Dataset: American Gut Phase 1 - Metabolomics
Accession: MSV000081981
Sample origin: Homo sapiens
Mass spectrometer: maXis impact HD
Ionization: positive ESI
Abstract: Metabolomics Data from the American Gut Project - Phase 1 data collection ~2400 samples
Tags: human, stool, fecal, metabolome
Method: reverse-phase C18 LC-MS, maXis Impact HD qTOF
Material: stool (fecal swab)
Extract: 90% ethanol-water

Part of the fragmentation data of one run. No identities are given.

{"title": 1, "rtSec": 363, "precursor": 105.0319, "ions": {"105.033": 100,"95.047": 12,"77.038": 11}}

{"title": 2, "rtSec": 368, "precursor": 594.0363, "ions": {"133.086": 100,"177.112": 96,"89.058": 92,"291.232": 50,"594.030": 50,"592.386": 43,"87.042": 38,"591.400": 36,"188.104": 34,"586.705": 30}}

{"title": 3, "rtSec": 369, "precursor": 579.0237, "ions": {"133.085": 100,"177.112": 86,"89.059": 49,"127.146": 38,"210.118": 34,"571.695": 33,"579.025": 32,"256.167": 25,"87.042": 24,"121.061": 23}}

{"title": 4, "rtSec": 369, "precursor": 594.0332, "ions": {"133.084": 100,"89.059": 90,"594.031": 57,"592.053": 43,"177.112": 38,"127.147": 34,"221.141": 31,"311.202": 27,"586.707": 25,"85.099": 25}}

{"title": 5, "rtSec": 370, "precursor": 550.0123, "ions": {"133.084": 100,"89.058": 77,"177.111": 62,"121.062": 39,"291.229": 35,"166.087": 35,"451.228": 34,"144.076": 29,"495.256": 28,"247.203": 27}}

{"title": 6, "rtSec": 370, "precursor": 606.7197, "ions": {"133.084": 100,"89.060": 92,"291.230": 49,"80.053": 47,"177.113": 32,"121.063": 30,"601.045": 28,"247.202": 28,"601.713": 25,"117.092": 25}}

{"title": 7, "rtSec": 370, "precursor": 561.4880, "ions": {"561.487": 100,"89.058": 29,"133.083": 25,"85.100": 12,"221.141": 9,"147.080": 8,"247.207": 7,"124.079": 6,"177.109": 6,"146.092": 5}}

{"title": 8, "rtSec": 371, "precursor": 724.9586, "ions": {"724.960": 100,"722.478": 46,"722.985": 30,"133.085": 23,"177.112": 20,"89.059": 20,"365.132": 19,"713.968": 13,"291.231": 13,"221.139": 12}}

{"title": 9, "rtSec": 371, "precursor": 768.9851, "ions": {"766.512": 100,"768.988": 97,"767.012": 65,"89.058": 55,"133.085": 50,"87.044": 23,"247.205": 23,"177.109": 21,"291.234": 20,"758.505": 16}}

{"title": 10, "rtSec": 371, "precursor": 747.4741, "ions": {"747.475": 100,"744.997": 81,"744.495": 54,"745.500": 40,"247.206": 29,"89.058": 28,"177.111": 28,"133.084": 24,"291.232": 19,"738.463": 15}}

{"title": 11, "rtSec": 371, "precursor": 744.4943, "ions": {"744.492": 100,"133.084": 58,"89.058": 40,"177.110": 29,"247.205": 23,"735.982": 22,"739.461": 17,"87.042": 16,"121.063": 15,"124.080": 14}}

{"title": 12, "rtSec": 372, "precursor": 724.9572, "ions": {"724.959": 100,"722.481": 51,"722.984": 40,"133.084": 27,"89.057": 17,"713.966": 11,"221.140": 10,"291.234": 9,"365.134": 9,"177.110": 9}}

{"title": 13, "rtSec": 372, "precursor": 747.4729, "ions": {"747.474": 100,"744.998": 58,"744.493": 43,"133.084": 42,"247.203": 35,"89.058": 30,"177.110": 25,"121.063": 20,"745.497": 18,"221.139": 17}}

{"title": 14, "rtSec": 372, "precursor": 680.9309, "ions": {"680.935": 100,"678.455": 46,"133.085": 43,"89.058": 26,"678.955": 24,"177.110": 22,"247.203": 16,"221.140": 15,"365.135": 15,"672.416": 11}}

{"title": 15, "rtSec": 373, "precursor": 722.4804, "ions": {"722.480": 100,"133.084": 39,"177.111": 37,"89.058": 29,"714.468": 28,"247.203": 22,"291.231": 20,"423.199": 20,"713.966": 19,"87.043": 16}}

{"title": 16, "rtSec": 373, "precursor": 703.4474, "ions": {"703.448": 100,"133.084": 55,"700.971": 35,"89.058": 33,"365.135": 31,"177.112": 31,"700.467": 27,"701.474": 27,"121.064": 21,"694.426": 20}}

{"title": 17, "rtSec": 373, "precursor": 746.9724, "ions": {"746.975": 100,"744.497": 75,"744.997": 68,"133.085": 57,"89.058": 41,"177.112": 26,"738.456": 21,"735.981": 17,"738.955": 13,"451.232": 12}}

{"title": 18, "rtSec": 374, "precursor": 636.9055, "ions": {"636.906": 100,"133.085": 42,"89.058": 42,"634.930": 37,"634.430": 32,"628.396": 22,"626.415": 21,"628.902": 19,"177.110": 18,"291.233": 18}}

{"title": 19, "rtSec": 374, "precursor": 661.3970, "ions": {"661.398": 100,"658.918": 58,"659.423": 43,"133.084": 19,"177.111": 11,"650.411": 11,"89.058": 10,"221.139": 8,"265.165": 7,"165.091": 7}}

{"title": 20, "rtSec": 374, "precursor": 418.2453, "ions": {"271.078": 100,"187.023": 68,"123.005": 46,"169.012": 44,"215.018": 38,"159.026": 32,"401.214": 25,"141.016": 22,"243.090": 17,"299.148": 17}}

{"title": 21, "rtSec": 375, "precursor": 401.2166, "ions": {"187.021": 100,"141.017": 65,"159.027": 39,"169.012": 33,"123.007": 31,"271.083": 26,"215.015": 26,"243.083": 22,"299.148": 14,"197.005": 12}}

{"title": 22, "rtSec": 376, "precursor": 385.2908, "ions": {"385.291": 100,"383.203": 34,"383.280": 2,"260.885": 2,"109.062": 1,"267.120": 1,"335.366": 1,"299.054": 1,"230.057": 1,"355.223": 1}}

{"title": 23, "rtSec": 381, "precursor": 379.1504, "ions": {"379.156": 100,"363.314": 54,"195.122": 22,"341.211": 17,"347.147": 8,"342.207": 8,"151.094": 6,"301.137": 6,"257.235": 5,"261.115": 5}}

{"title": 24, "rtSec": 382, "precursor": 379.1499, "ions": {"379.151": 100,"341.206": 65,"363.308": 63,"133.083": 33,"195.119": 28,"320.232": 19,"89.060": 18,"342.208": 16,"354.200": 12,"99.123": 11}}

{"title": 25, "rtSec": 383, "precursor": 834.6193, "ions": {"834.627": 100,"133.084": 44,"89.058": 28,"177.117": 18,"315.294": 15,"269.249": 8,"124.081": 8,"221.140": 8,"184.077": 8,"222.888": 8}}

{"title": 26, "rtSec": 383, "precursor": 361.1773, "ions": {"361.175": 100,"163.072": 30,"195.122": 19,"133.085": 9,"341.242": 9,"213.211": 6,"320.216": 6,"213.056": 5,"237.127": 5,"257.254": 5}}

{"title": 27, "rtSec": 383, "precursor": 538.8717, "ions": {"133.087": 100,"177.115": 99,"89.057": 95,"188.101": 50,"85.100": 45,"254.142": 45,"439.256": 45,"530.350": 42,"531.363": 40,"536.391": 39}}

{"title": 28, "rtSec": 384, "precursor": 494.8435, "ions": {"89.058": 100,"133.084": 96,"177.112": 80,"85.100": 75,"486.835": 59,"483.849": 48,"486.339": 45,"395.225": 40,"363.174": 38,"166.093": 38}}

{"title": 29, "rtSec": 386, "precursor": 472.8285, "ions": {"133.085": 100,"89.058": 92,"472.833": 89,"461.847": 67,"85.098": 62,"373.211": 62,"177.107": 42,"188.104": 36,"199.128": 33,"87.042": 33}}

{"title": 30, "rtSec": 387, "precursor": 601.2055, "ions": {"601.206": 100,"233.079": 12,"381.096": 11,"479.166": 4,"382.095": 4,"85.101": 3,"598.478": 3,"319.225": 3,"163.071": 3,"599.456": 2}}

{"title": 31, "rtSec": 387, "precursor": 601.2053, "ions": {"601.206": 100,"381.096": 18,"233.077": 12,"89.059": 8,"479.164": 6,"133.085": 5,"382.100": 4,"177.118": 4,"598.474": 3,"480.163": 3}}

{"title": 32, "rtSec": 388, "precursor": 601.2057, "ions": {"601.205": 100,"381.093": 9,"233.079": 5,"133.087": 5,"479.165": 5,"598.469": 3,"382.094": 3,"480.170": 2,"89.058": 2,"599.469": 2}}

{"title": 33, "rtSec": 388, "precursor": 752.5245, "ions": {"752.523": 100,"749.520": 2,"748.559": 2,"749.584": 2,"750.570": 1}}

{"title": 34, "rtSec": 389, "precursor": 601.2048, "ions": {"601.204": 100,"233.078": 16,"133.085": 13,"381.093": 12,"89.060": 9,"598.458": 7,"479.163": 5,"382.098": 5,"521.292": 4,"177.110": 3}}

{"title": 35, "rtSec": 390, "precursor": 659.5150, "ions": {"659.514": 100,"133.084": 52,"641.488": 50,"89.058": 33,"177.109": 22,"85.099": 15,"642.479": 15,"154.087": 12,"113.132": 12,"482.383": 10}}

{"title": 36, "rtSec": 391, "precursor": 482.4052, "ions": {"465.379": 100,"482.405": 43,"466.379": 30,"283.175": 21,"133.085": 16,"89.058": 16,"177.112": 9,"85.100": 6,"117.089": 5,"134.094": 5}}

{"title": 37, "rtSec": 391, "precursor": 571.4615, "ions": {"553.432": 100,"571.463": 74,"133.085": 51,"89.057": 34,"554.435": 31,"177.112": 22,"85.099": 14,"371.228": 14,"221.138": 6,"271.261": 5}}

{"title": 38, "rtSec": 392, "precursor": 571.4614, "ions": {"553.431": 100,"571.461": 59,"554.437": 32,"89.058": 24,"133.085": 22,"177.111": 16,"371.231": 12,"85.100": 10,"315.288": 6,"221.135": 5}}

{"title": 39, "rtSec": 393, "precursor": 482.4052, "ions": {"465.376": 100,"482.405": 47,"283.172": 29,"466.380": 26,"133.085": 26,"89.057": 16,"177.110": 12,"315.288": 5,"85.099": 5,"467.386": 4}}

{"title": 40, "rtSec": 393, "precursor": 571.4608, "ions": {"553.430": 100,"571.463": 72,"133.085": 53,"89.058": 45,"554.432": 38,"177.111": 25,"85.100": 16,"371.222": 14,"99.115": 8,"315.290": 8}}

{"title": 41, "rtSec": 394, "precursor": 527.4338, "ions": {"509.406": 100,"133.084": 40,"527.435": 39,"510.407": 34,"89.058": 28,"177.110": 16,"327.202": 16,"85.100": 14,"511.408": 8,"315.287": 5}}

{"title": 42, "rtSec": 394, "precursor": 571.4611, "ions": {"553.431": 100,"571.460": 77,"133.085": 46,"554.432": 38,"89.058": 29,"371.228": 23,"177.110": 23,"99.115": 12,"134.090": 9,"85.100": 9}}

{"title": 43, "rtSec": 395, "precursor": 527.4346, "ions": {"509.405": 100,"527.434": 48,"89.058": 42,"133.085": 40,"510.410": 30,"327.199": 15,"177.112": 12,"511.409": 9,"85.100": 8,"99.116": 8}}

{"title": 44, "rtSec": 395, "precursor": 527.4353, "ions": {"509.406": 100,"527.434": 39,"510.408": 36,"133.085": 35,"89.058": 33,"177.110": 20,"327.200": 18,"85.100": 10,"511.411": 8,"221.139": 6}}

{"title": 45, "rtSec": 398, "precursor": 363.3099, "ions": {"195.122": 100,"363.306": 67,"89.058": 47,"133.086": 26,"177.108": 18,"85.100": 15,"99.117": 13,"115.141": 10,"327.270": 10,"117.074": 9}}

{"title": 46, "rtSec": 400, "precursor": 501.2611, "ions": {"501.259": 100,"499.358": 18,"445.183": 16,"499.271": 11,"89.061": 11,"401.009": 10,"133.082": 10,"208.948": 9,"371.120": 8,"464.556": 8}}

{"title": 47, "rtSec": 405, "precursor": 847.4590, "ions": {"445.232": 100,"446.237": 22,"315.095": 6,"389.164": 5,"831.613": 5,"255.072": 4,"553.242": 4,"83.085": 4}}

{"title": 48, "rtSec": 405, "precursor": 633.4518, "ions": {"633.457": 100,"631.401": 5,"630.497": 3,"425.213": 3,"366.887": 2,"416.227": 2,"612.426": 2,"631.503": 2,"230.982": 2,"298.048": 2}}

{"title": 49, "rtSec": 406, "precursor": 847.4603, "ions": {"445.231": 100,"446.239": 31,"293.192": 7,"447.251": 6,"424.298": 6,"288.114": 6,"133.084": 6,"177.108": 6,"263.172": 6,"179.065": 5}}

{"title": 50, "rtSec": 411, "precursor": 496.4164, "ions": {"479.391": 100,"480.397": 40,"283.173": 22,"479.320": 17,"89.057": 17,"221.139": 14,"109.097": 12,"222.146": 12,"433.327": 12,"439.211": 12}}

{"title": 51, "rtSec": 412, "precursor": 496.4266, "ions": {"479.391": 100,"283.171": 35,"329.306": 17,"494.558": 16,"177.112": 15,"255.156": 15,"339.130": 15,"377.267": 12,"480.399": 12,"116.108": 11}}

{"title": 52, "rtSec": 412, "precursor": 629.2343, "ions": {"629.240": 100,"133.085": 34,"611.474": 31,"612.474": 27,"395.351": 21,"338.380": 20,"409.133": 15,"81.026": 14,"85.100": 14,"190.153": 14}}

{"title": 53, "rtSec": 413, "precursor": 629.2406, "ions": {"629.236": 100,"177.110": 34,"261.104": 26,"89.058": 18,"611.468": 16,"253.216": 15,"133.082": 14,"159.111": 14,"428.360": 14,"409.125": 13}}

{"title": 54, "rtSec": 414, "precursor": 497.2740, "ions": {"497.269": 100,"479.396": 38,"89.058": 30,"480.399": 23,"177.113": 18,"133.078": 9,"221.141": 9,"395.205": 8,"413.240": 8,"348.300": 7}}

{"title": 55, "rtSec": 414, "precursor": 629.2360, "ions": {"629.238": 100,"133.088": 19,"409.118": 19,"395.357": 14,"611.448": 12,"295.225": 10,"449.150": 9,"315.183": 9,"407.044": 8,"149.982": 8}}

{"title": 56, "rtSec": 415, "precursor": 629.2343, "ions": {"629.235": 100,"611.477": 25,"409.119": 15,"111.117": 10,"506.890": 9,"261.112": 9,"227.141": 8,"255.178": 8,"163.074": 8,"358.281": 8}}

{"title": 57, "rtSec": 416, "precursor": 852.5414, "ions": {"852.529": 100,"805.527": 42,"232.166": 25,"591.377": 23,"382.705": 22,"763.498": 20,"172.106": 20,"806.532": 20,"789.060": 15,"795.150": 15}}

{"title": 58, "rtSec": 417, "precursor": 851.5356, "ions": {"851.540": 100,"254.178": 13,"410.355": 12,"805.551": 12,"609.418": 10,"259.213": 10,"120.080": 9,"806.538": 9,"759.547": 9,"251.055": 8}}

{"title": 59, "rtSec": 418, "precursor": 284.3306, "ions": {"284.332": 100,"242.278": 6,"136.072": 5,"206.097": 5,"85.098": 5,"243.247": 5,"181.938": 5,"244.290": 4,"238.972": 4}}

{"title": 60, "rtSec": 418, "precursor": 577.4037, "ions": {"397.347": 100,"575.416": 24,"397.266": 19,"398.354": 16,"521.327": 12,"177.114": 10,"415.351": 9,"87.047": 9,"519.301": 8,"541.298": 8}}

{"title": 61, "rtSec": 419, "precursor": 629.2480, "ions": {"629.240": 100,"261.111": 12,"103.079": 9,"448.417": 8,"113.134": 7,"325.192": 7,"410.132": 7,"203.015": 7,"117.050": 7,"157.026": 7}}

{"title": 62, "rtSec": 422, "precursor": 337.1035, "ions": {"337.104": 100,"335.235": 13,"191.144": 12,"297.046": 9,"319.245": 9,"186.133": 9,"123.116": 8,"133.081": 7,"177.004": 7,"320.070": 7}}

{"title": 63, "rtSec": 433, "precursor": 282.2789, "ions": {"282.283": 100,"142.114": 30,"128.107": 24,"242.293": 24,"266.260": 24,"123.116": 23,"81.073": 21,"135.108": 20,"121.101": 19,"113.115": 19}}

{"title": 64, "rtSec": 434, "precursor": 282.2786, "ions": {"282.281": 100,"265.256": 34,"207.220": 32,"93.069": 31,"119.084": 28,"191.178": 24,"242.282": 23,"226.209": 21,"164.926": 18,"204.185": 16}}

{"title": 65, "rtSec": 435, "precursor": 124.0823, "ions": {"124.084": 100,"79.054": 11}}

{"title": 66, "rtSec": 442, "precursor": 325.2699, "ions": {"325.271": 100,"111.117": 6,"184.883": 5,"219.201": 4,"323.242": 4,"184.170": 4,"275.190": 4,"284.302": 4,"131.065": 3,"164.057": 3}}

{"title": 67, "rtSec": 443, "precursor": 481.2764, "ions": {"481.281": 100,"415.313": 10,"461.361": 10,"242.281": 10,"258.186": 8,"118.087": 7,"284.686": 7,"443.345": 7,"467.344": 7,"126.090": 7}}

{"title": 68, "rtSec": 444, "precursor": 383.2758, "ions": {"383.276": 100,"381.321": 14,"324.324": 12,"325.332": 12,"274.263": 11,"200.078": 11,"381.372": 11,"381.296": 10,"158.102": 10,"109.102": 9}}

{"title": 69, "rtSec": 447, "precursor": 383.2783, "ions": {"383.275": 100,"123.114": 11,"381.343": 10,"114.030": 9,"340.853": 8,"326.852": 7,"87.041": 7,"145.102": 7,"363.306": 6,"184.893": 6}}

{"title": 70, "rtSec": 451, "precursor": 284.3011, "ions": {"284.300": 100,"85.102": 17,"183.180": 17,"103.072": 16,"259.881": 14,"247.238": 13,"260.893": 12,"199.208": 12,"89.048": 10,"229.220": 10}}

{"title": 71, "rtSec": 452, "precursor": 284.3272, "ions": {"284.331": 100,"243.148": 5,"97.062": 4,"149.092": 3,"226.896": 3,"271.060": 3,"183.176": 3,"282.224": 2}}

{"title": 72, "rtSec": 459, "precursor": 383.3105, "ions": {"383.311": 100,"338.345": 86,"321.313": 15,"381.333": 15,"339.338": 12,"341.160": 9,"203.126": 9,"135.118": 9,"268.306": 9,"381.446": 9}}

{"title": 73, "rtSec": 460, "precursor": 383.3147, "ions": {"383.309": 100,"338.340": 44,"339.341": 14,"321.321": 9,"121.030": 6,"229.205": 5,"244.231": 5,"142.121": 4,"342.786": 4,"381.345": 4}}

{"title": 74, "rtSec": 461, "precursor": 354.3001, "ions": {"331.301": 100,"332.309": 29,"313.287": 28,"135.083": 11,"275.241": 9,"145.097": 8,"215.179": 8,"75.025": 8,"349.320": 8,"85.047": 7}}

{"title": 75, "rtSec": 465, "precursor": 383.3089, "ions": {"383.311": 100,"338.338": 34,"191.177": 9,"339.342": 8,"321.316": 7,"131.075": 6,"133.083": 6,"170.194": 6,"324.173": 6,"87.042": 5}}

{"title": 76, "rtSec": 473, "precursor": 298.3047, "ions": {"256.264": 100,"257.271": 18,"83.084": 9,"121.104": 9,"208.124": 9,"238.249": 9,"263.235": 6,"296.303": 6,"88.075": 6,"264.261": 5}}

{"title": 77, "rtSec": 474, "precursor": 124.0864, "ions": {"124.086": 100,"97.056": 2}}

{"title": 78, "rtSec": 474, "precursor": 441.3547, "ions": {"441.355": 100,"434.264": 17,"165.123": 10,"185.173": 10,"439.329": 10,"112.118": 9,"135.076": 9,"233.159": 8,"297.218": 8,"299.995": 8}}

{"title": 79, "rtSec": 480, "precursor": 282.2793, "ions": {"195.172": 100,"86.032": 75,"109.096": 67,"242.858": 64,"95.067": 58,"232.872": 56,"93.068": 50}}

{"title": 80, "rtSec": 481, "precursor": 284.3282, "ions": {"284.328": 100,"259.885": 5,"101.058": 4,"282.242": 3,"280.157": 3,"184.985": 3,"209.884": 3,"243.276": 3}}

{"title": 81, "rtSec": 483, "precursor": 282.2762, "ions": {"240.266": 100,"282.279": 100,"239.155": 88,"259.868": 86,"83.067": 79,"225.895": 57,"253.049": 57,"213.886": 55,"97.099": 50,"265.257": 45}}

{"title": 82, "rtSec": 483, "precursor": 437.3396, "ions": {"437.341": 100,"189.155": 15,"98.983": 14,"419.334": 12,"87.040": 11,"205.193": 10,"423.361": 10,"188.105": 9,"199.148": 9,"231.158": 9}}

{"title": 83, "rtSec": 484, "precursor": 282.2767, "ions": {"282.280": 100,"85.028": 27,"111.113": 24,"169.161": 22,"216.078": 21,"279.898": 21,"242.278": 19,"222.108": 18,"137.127": 16,"213.883": 15}}

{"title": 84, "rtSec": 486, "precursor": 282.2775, "ions": {"282.281": 100,"114.092": 13,"83.011": 12,"260.884": 12,"140.972": 11,"171.107": 11,"181.932": 10,"257.897": 10,"263.227": 10,"135.076": 9}}

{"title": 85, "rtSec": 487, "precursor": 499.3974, "ions": {"499.398": 100,"87.042": 14,"496.574": 8,"162.904": 5,"457.163": 5,"457.295": 5,"346.867": 5,"496.539": 5,"81.069": 4,"147.912": 4}}

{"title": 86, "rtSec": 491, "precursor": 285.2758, "ions": {"138.964": 100,"113.051": 94,"191.161": 94,"159.137": 75,"283.282": 59,"198.045": 50}}

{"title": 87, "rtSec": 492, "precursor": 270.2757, "ions": {"270.282": 100,"270.313": 74,"270.382": 9,"270.235": 5}}

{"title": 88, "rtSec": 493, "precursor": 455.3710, "ions": {"455.368": 100,"99.043": 7,"187.034": 7,"241.886": 7,"212.950": 7,"453.342": 6,"453.383": 6,"342.799": 6,"199.155": 5,"452.373": 5}}

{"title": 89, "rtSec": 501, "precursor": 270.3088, "ions": {"85.101": 100,"268.261": 83,"172.173": 81,"183.088": 79,"157.098": 71,"97.094": 62,"213.121": 60,"113.058": 50,"182.188": 48,"194.115": 40}}

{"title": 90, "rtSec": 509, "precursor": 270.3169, "ions": {"159.016": 100}}

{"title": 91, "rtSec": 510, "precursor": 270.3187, "ions": {"198.162": 100,"252.905": 79,"268.266": 76,"189.089": 72,"217.194": 72}}

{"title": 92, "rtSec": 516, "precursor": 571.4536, "ions": {"571.454": 100,"232.202": 6,"301.298": 6,"568.353": 5,"157.087": 5,"284.287": 5,"504.460": 5,"157.118": 4,"206.139": 4,"215.169": 4}}

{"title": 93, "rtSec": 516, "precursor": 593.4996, "ions": {"227.236": 100,"285.275": 98,"175.130": 51,"85.099": 43,"117.089": 39,"169.190": 29,"310.308": 25,"343.317": 20,"327.333": 19,"593.501": 19}}

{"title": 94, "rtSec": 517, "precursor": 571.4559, "ions": {"571.455": 100,"569.429": 5,"81.030": 4,"203.127": 4,"568.557": 3,"229.141": 3,"85.102": 3,"281.028": 3,"149.137": 3,"261.177": 3}}

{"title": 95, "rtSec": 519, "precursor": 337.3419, "ions": {"83.085": 100,"88.076": 75,"100.077": 63,"111.117": 61,"123.117": 58,"300.868": 54,"156.135": 53,"268.259": 53,"83.045": 47,"89.059": 44}}

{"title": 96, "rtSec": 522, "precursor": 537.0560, "ions": {"282.280": 100,"283.279": 28,"175.130": 17,"509.853": 15,"355.066": 12,"205.154": 12,"299.061": 12,"416.292": 12,"281.050": 11,"281.290": 10}}

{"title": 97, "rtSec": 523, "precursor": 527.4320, "ions": {"527.436": 100,"190.895": 45,"117.088": 28,"175.130": 27,"87.043": 19,"146.111": 18,"176.147": 14,"525.268": 14,"204.167": 14,"512.476": 13}}

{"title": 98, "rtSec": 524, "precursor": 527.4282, "ions": {"527.427": 100,"175.133": 18,"117.088": 15,"190.902": 13,"176.137": 7,"166.128": 7,"146.107": 7,"137.109": 5,"485.124": 5,"309.195": 4}}

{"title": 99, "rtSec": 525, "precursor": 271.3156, "ions": {"85.099": 100,"271.317": 100,"230.134": 42,"245.055": 29}}

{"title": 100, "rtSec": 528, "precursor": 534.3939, "ions": {"282.278": 100,"117.090": 34,"531.386": 31,"235.179": 24,"531.338": 21,"273.196": 15,"279.215": 14,"532.328": 14,"233.170": 13,"532.410": 13}}
